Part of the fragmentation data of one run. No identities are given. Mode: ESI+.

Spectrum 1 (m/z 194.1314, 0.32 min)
(104.071 244)
(107.057 244)
(119.090 244)
(134.103 244)
(135.041 244)
(135.044 755)
(135.047 755)
(138.105 244)
(148.113 244)
(194.134 999)

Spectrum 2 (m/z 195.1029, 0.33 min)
(58.075 322)
(71.025 322)
(89.059 644)
(133.083 999)
(150.900 322)
(150.924 644)
(153.075 644)
(177.119 644)

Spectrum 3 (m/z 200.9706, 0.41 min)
(98.975 400)
(140.996 320)
(142.033 999)
(142.040 879)
(200.969 400)

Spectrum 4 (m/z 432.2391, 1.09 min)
(119.084 223)
(414.310 168)
(415.204 608)
(415.210 999)
(415.227 223)
(432.235 277)

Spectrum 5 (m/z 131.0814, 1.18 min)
(57.072 322)
(70.070 322)
(73.070 322)
(74.099 322)
(77.043 322)
(83.055 322)
(86.071 322)
(88.113 644)
(89.116 644)
(131.085 999)

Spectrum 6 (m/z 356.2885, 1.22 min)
(57.079 97)
(161.093 194)
(249.179 194)
(249.183 398)
(356.293 999)

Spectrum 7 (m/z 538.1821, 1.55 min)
(59.062 75)
(281.047 150)
(283.042 150)
(283.050 233)
(505.096 150)
(521.130 458)
(522.076 75)
(522.211 75)
(538.178 999)
(538.188 458)

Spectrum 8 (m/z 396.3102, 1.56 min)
(59.063 47)
(318.175 47)
(335.994 47)
(336.201 47)
(337.228 47)
(361.276 47)
(396.311 999)

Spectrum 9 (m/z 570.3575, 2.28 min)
(184.068 85)
(553.412 174)
(570.358 999)
(570.365 436)

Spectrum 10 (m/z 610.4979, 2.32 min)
(355.071 554)
(520.335 445)
(552.355 217)
(557.458 337)
(575.448 337)
(575.461 771)
(575.475 663)
(593.458 337)
(593.475 771)
(610.499 999)

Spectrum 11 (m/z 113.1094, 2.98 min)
(56.054 54)
(58.069 54)
(67.063 54)
(69.036 54)
(69.052 54)
(71.092 54)
(84.084 109)
(85.000 54)
(113.107 999)
(113.111 831)

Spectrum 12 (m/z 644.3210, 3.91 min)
(104.110 49)
(546.344 98)
(644.317 999)
(644.328 548)

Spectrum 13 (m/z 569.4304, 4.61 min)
(338.267 36)
(477.364 36)
(552.444 55)
(552.468 55)
(569.423 719)
(569.430 999)

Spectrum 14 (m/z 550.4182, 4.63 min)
(161.057 41)
(415.749 82)
(541.886 82)
(541.906 167)
(541.922 208)
(550.414 832)
(550.421 999)

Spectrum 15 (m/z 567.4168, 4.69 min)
(135.111 65)
(255.178 65)
(363.264 65)
(427.288 65)
(429.309 65)
(549.400 133)
(549.407 298)
(549.433 100)
(567.409 999)
(567.419 740)

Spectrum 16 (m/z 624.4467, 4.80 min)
(431.372 311)
(431.384 362)
(431.392 362)
(431.407 260)
(607.402 158)
(622.514 102)
(624.444 958)
(624.451 999)

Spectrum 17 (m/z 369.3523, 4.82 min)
(147.116 74)
(369.351 999)
(369.356 995)

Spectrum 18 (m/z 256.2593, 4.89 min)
(84.085 103)
(89.063 103)
(127.080 103)
(133.088 103)
(163.077 103)
(177.108 160)
(196.911 103)
(214.145 160)
(239.145 999)
(256.261 160)

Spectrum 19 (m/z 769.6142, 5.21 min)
(612.424 39)
(769.605 598)
(769.612 999)
(769.620 478)

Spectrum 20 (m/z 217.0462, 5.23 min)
(158.007 331)
(158.013 999)
(158.020 277)
(175.993 109)
(199.164 109)
(217.047 386)

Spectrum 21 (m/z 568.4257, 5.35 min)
(476.352 120)
(551.445 120)
(568.419 999)
(568.425 762)
(568.432 762)

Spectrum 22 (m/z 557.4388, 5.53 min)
(59.064 39)
(548.894 78)
(549.407 78)
(557.430 999)
(557.440 719)

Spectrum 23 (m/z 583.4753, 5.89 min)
(59.062 85)
(59.069 85)
(583.474 999)

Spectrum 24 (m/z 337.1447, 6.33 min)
(59.063 999)
(59.073 252)
(279.101 252)
(337.148 162)

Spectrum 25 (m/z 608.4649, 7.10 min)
(59.064 29)
(564.793 60)
(608.461 999)
(608.471 844)

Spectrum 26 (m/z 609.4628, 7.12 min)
(184.070 51)
(609.466 999)

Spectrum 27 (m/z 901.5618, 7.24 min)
(623.501 329)
(623.512 264)
(624.486 529)
(624.493 393)
(624.504 393)
(624.511 529)
(884.526 593)
(884.542 529)
(901.558 999)
(901.571 864)

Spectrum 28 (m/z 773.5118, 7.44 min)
(773.466 199)
(773.478 314)
(773.490 474)
(773.498 999)
(773.509 683)
(773.517 709)
(773.525 642)
(773.545 224)
(773.604 162)
(773.615 271)

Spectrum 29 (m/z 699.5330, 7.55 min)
(59.061 48)
(697.524 97)
(699.529 704)
(699.537 999)

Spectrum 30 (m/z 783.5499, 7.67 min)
(725.527 92)
(783.550 999)
(783.558 710)

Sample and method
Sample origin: Homo sapiens
Preparation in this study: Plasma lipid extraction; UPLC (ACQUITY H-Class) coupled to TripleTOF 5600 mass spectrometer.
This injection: material: plasma
Dataset: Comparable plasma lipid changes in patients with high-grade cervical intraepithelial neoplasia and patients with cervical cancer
